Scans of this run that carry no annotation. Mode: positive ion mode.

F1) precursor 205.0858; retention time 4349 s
129.9413[100]

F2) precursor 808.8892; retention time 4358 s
790.8630[100], 773.8279[22], 772.8281[14], 753.6615[13]
791.8469[11], 537.4744[4], 755.9531[2], 549.4487[2]

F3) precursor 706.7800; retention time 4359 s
689.8473[100], 689.1085[26], 356.4382[13], 688.3441[7]
328.3474[5], 153.1631[3], 370.4440[3], 671.9190[3]
184.0700[3], 342.3912[2], 341.3875[2]

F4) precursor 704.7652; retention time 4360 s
687.7249[100], 686.7368[41], 340.3640[31], 284.2723[28]
669.7947[12], 380.3484[8], 326.3715[8], 668.7834[5]
184.1637[4], 368.4373[3], 688.4051[2], 392.3522[2]
255.2856[2]

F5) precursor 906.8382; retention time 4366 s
607.6292[100], 606.6885[93], 605.7162[65], 604.7282[39]
578.6542[34], 889.9776[32], 579.6161[31], 633.6778[30]
577.6678[21], 632.6863[20], 603.6957[11], 661.7489[11]
635.7012[8], 660.7351[7], 550.5928[7], 634.7128[6]
551.5982[6], 631.7000[5], 889.1582[5], 549.5985[3]
659.7463[2]

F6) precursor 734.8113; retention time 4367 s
717.6976[100], 536.6897[9], 716.1745[7], 184.1515[4]
356.4112[3], 300.3539[3], 183.2074[3], 646.7871[2]
155.1318[2], 650.8731[2]

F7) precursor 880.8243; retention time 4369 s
607.5471[100], 579.5447[100], 581.5319[72], 580.5504[71]
578.6003[70], 606.6046[65], 577.6085[21], 551.5173[19]
863.8403[18], 605.6206[16], 552.5348[11], 553.5217[10]
635.6050[9], 634.6229[6], 863.0385[6], 524.5255[4]
609.6161[4], 608.4304[3], 525.4667[3]

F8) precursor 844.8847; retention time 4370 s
827.9188[100], 826.9117[60], 536.6412[32], 788.8844[18]
809.8749[18], 659.6340[11], 701.8423[6], 791.9269[5]
798.9648[5], 808.9457[5], 786.8973[5], 771.0084[3]
560.5955[3], 785.8876[3], 784.9435[3], 817.1043[3]
576.6577[2], 787.9099[2], 758.8785[2], 759.7164[2]
812.9717[2]

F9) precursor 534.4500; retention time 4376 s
516.6046[100], 517.5016[57]

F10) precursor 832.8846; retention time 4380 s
184.0735[100], 267.2687[8], 548.5736[6], 239.2378[6]
814.8723[5], 323.3325[3], 758.8487[3], 123.1173[2]
109.1011[2]

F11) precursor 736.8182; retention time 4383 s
719.7719[100], 718.9350[18], 356.3726[11], 680.7412[8]
372.3556[5], 701.5896[5], 717.9143[4], 371.3383[4]

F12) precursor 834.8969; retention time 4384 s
799.9577[100], 817.9656[58], 817.1898[27], 781.9340[12]
799.3137[9], 563.5761[9], 535.4445[4], 761.0071[4]
549.5402[3], 184.0671[2], 772.0361[2], 798.2756[2]
474.3584[2]

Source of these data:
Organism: Homo sapiens
MS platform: LTQ Orbitrap Velos
Study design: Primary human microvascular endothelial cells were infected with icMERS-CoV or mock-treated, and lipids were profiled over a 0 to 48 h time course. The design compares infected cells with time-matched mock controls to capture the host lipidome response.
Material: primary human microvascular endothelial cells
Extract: MPLEx chloroform phase (lipids)
Time: 48 h
Method: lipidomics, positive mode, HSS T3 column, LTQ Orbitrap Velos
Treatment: mock infection
Title: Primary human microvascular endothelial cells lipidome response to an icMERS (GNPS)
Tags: omics, lipidomics, MERS-CoV
MassIVE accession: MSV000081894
